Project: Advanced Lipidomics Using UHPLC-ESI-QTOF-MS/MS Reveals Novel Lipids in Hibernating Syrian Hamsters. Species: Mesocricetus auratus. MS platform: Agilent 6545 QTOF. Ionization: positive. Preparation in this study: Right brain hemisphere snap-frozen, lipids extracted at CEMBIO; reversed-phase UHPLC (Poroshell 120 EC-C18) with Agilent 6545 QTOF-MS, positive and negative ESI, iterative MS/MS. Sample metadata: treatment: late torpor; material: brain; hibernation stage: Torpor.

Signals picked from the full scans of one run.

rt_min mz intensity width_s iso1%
9.61 708.511 9.8e2 13 57
9.61 770.506 7.5e2 8 -
9.61 964.528 5.7e2 5 -
9.63 1574.112 2.3e3 10 96
9.63 759.522 1.4e3 13 -
9.63 810.044 1.4e3 9 -
9.63 785.529 8.5e2 7 -
9.63 701.410 7.5e2 11 -
9.63 1190.335 7.3e2 5 -
9.63 747.571 7.0e2 9 -
9.63 1583.104 6.1e2 6 -
9.63 1000.524 5.9e2 14 -
9.64 1546.169 2.2e3 21 91
9.64 765.578 2.2e3 8 47
9.64 796.077 1.2e3 12 -
9.64 802.568 7.1e2 17 -
9.64 904.019 7.0e2 7 81
9.64 1216.310 6.6e2 5 136
9.64 831.039 5.8e2 5 -
9.66 1596.093 2.8e3 8 83
9.66 804.622 1.9e3 12 51
9.66 934.509 1.2e3 13 -
9.66 851.046 5.5e2 6 -
9.68 1584.098 4.9e3 8 102
9.68 1606.080 2.1e3 9 104
9.68 1024.465 2.0e3 14 62
9.68 1628.063 1.9e3 8 98
9.68 1650.045 1.9e3 8 104
9.68 852.492 9.6e2 9 -
9.68 405.368 7.2e2 9 -
9.68 651.535 7.1e2 11 -
9.68 400.344 6.3e2 24 -
9.69 918.521 4.2e3 12 53
9.69 830.509 3.0e3 9 57
9.69 800.660 2.4e3 11 52
9.69 876.511 1.3e3 12 66
9.69 1243.284 1.0e3 6 80
9.69 1600.124 8.2e2 6 99
9.69 178.126 8.0e2 9 -
9.69 856.653 6.3e2 6 -
9.71 825.559 2.3e3 30 42
9.71 878.506 2.2e3 12 53
9.71 1578.145 1.9e3 10 89
9.71 804.666 1.9e3 9 71
9.71 746.613 1.9e3 10 -
9.71 921.497 1.2e3 15 60
9.71 798.599 1.1e3 11 60
9.71 1622.108 8.8e2 7 84
9.71 924.580 8.1e2 12 -
9.71 935.511 6.6e2 11 -
9.71 1016.520 6.4e2 14 -
9.71 784.644 6.0e2 9 -
9.73 838.541 3.3e3 21 -
9.73 747.613 1.8e3 10 -
9.73 893.560 1.7e3 15 54
9.73 916.581 1.4e3 17 -
9.73 944.515 1.4e3 14 64
9.73 823.650 1.0e3 29 -
9.73 894.477 8.3e2 12 -
9.73 1572.190 6.3e2 9 83
9.73 864.624 5.8e2 6 -
9.74 738.542 2.3e3 20 -
9.74 325.228 6.2e2 37 -
9.74 809.085 6.2e2 10 -
9.74 1032.599 5.6e2 7 -
9.74 515.348 5.6e2 14 -
9.76 732.592 3.3e3 15 52
9.76 950.596 2.7e3 11 46
9.76 741.599 1.1e3 23 51
9.76 424.339 9.8e2 13 -
9.76 711.538 7.3e2 8 -
9.78 1510.082 9.8e2 11 88
9.78 540.532 6.1e2 8 -
9.78 880.515 5.6e2 12 -
9.79 598.588 1.8e3 9 44
9.79 739.546 1.1e3 17 -
9.79 866.543 8.2e2 10 -
9.79 954.540 5.8e2 16 -
9.81 762.502 4.9e3 11 41
9.81 817.572 3.0e3 37 -
9.81 796.573 2.8e3 21 -
9.81 950.449 6.7e2 10 -
9.81 178.129 6.2e2 7 -
9.81 804.490 6.0e2 20 -
9.81 938.510 5.9e2 18 -
9.83 844.506 1.2e3 9 -
9.83 876.623 8.0e2 9 58
9.83 1602.138 5.8e2 12 124
9.83 471.322 5.6e2 10 -
9.84 848.557 2.5e3 10 45
9.84 813.674 1.8e3 12 38
9.84 754.618 1.2e3 11 -
9.84 131.163 9.5e2 13 -
9.84 102.092 8.6e2 33 -
9.84 389.259 6.1e2 30 -
9.86 914.585 2.6e3 12 63
9.86 917.562 1.4e3 8 54
9.86 940.580 1.3e3 11 75
9.86 745.619 7.3e2 5 -
9.86 272.259 6.9e2 24 -
9.86 821.085 6.5e2 10 -
9.86 202.217 6.1e2 23 -
9.86 149.101 5.6e2 7 -
9.88 874.572 9.7e2 13 52
9.88 568.335 9.6e2 13 -
9.88 978.539 7.7e2 13 54
9.88 872.573 6.3e2 8 -
9.88 122.054 6.0e2 13 -
9.88 621.520 5.8e2 19 -
9.89 162.113 9.5e2 103 -
9.89 1020.528 9.3e2 13 66
9.89 833.083 6.8e2 5 -
9.89 857.508 5.8e2 20 -
9.91 103.955 6.4e2 12 -
9.91 298.346 6.3e2 16 -
9.93 198.993 8.6e2 24 -
9.93 740.604 6.9e2 10 -
9.94 780.595 2.0e3 12 56
9.94 772.525 1.6e3 13 -
9.94 816.664 6.9e2 17 -
9.94 465.387 6.0e2 13 -
9.96 595.588 4.2e3 20 -
9.96 770.507 7.0e2 10 -
9.96 157.141 6.8e2 26 -
9.96 164.924 6.6e2 17 -
9.96 585.445 6.6e2 28 -
9.98 758.613 1.3e3 11 39
9.98 854.637 8.4e2 15 75
9.99 190.942 1.7e3 17 -
9.99 537.535 1.4e3 27 -
9.99 749.530 7.0e2 11 -
9.99 427.388 7.0e2 34 -
9.99 345.232 5.7e2 26 -
10.01 550.628 4.1e3 21 -
10.03 516.416 4.4e3 26 -
10.03 106.966 1.1e3 23 -
10.03 400.292 6.9e2 96 -
10.03 170.999 6.8e2 11 -
10.03 268.998 6.6e2 17 -
10.03 135.044 6.5e2 25 -
10.03 230.957 6.1e2 13 -
10.03 172.097 6.0e2 9 -
10.03 148.954 5.8e2 12 -
10.04 596.591 1.8e3 24 -
10.04 538.538 8.1e2 20 -
10.04 319.284 5.6e2 16 -
10.06 830.507 1.4e3 14 55
10.06 1488.098 7.6e2 10 107
10.08 870.520 2.4e3 13 50
10.08 551.631 1.5e3 20 24
10.08 178.125 1.1e3 74 -
10.08 309.227 9.2e2 107 -
10.08 114.110 7.6e2 35 -
10.08 169.133 6.3e2 22 -
10.09 976.465 1.7e3 12 62
10.09 553.370 9.3e2 25 -
10.09 699.561 8.1e2 20 -
10.09 130.086 7.7e2 26 -
10.09 700.567 6.1e2 19 -
10.11 684.202 2.0e3 11 56
10.11 599.460 1.4e3 30 -
10.11 838.687 1.3e3 10 47
10.11 886.511 6.4e2 12 -
10.13 737.552 1.8e3 14 -
10.13 517.417 1.3e3 28 -
10.13 576.469 1.3e3 25 -
10.13 1534.079 1.0e3 9 111
10.13 399.356 9.1e2 49 -
10.13 1082.468 7.6e2 17 -
10.13 873.494 7.4e2 10 -
10.13 603.532 7.3e2 10 -
10.13 133.086 6.8e2 67 -
10.13 208.133 6.5e2 30 -
10.14 755.608 4.0e3 22 54
10.14 806.639 2.7e3 12 43
10.14 1001.467 1.3e3 16 50
10.14 782.508 1.2e3 9 56
10.14 896.519 1.2e3 19 -
10.14 605.455 1.0e3 20 -
10.14 1556.062 9.0e2 9 102
10.14 471.322 7.7e2 17 -
10.14 976.522 6.8e2 16 -
10.16 773.624 4.9e3 9 -
10.16 1512.097 2.6e3 9 84
10.16 858.597 2.0e3 14 60
10.16 910.509 1.4e3 14 57
10.16 1195.784 7.1e2 4 87
10.16 559.377 5.8e2 17 -
10.16 758.565 5.7e2 13 -
10.16 152.144 5.7e2 12 -
10.18 457.321 5.6e3 13 30
10.18 738.544 4.6e3 13 51
10.18 854.506 2.6e3 14 45
10.18 415.274 2.5e3 13 29
10.18 777.647 2.5e3 11 57
10.18 794.609 1.8e3 16 53
10.18 852.510 1.5e3 15 -
10.18 897.497 1.3e3 13 -
10.18 830.681 1.3e3 9 41
10.18 760.526 1.2e3 12 47
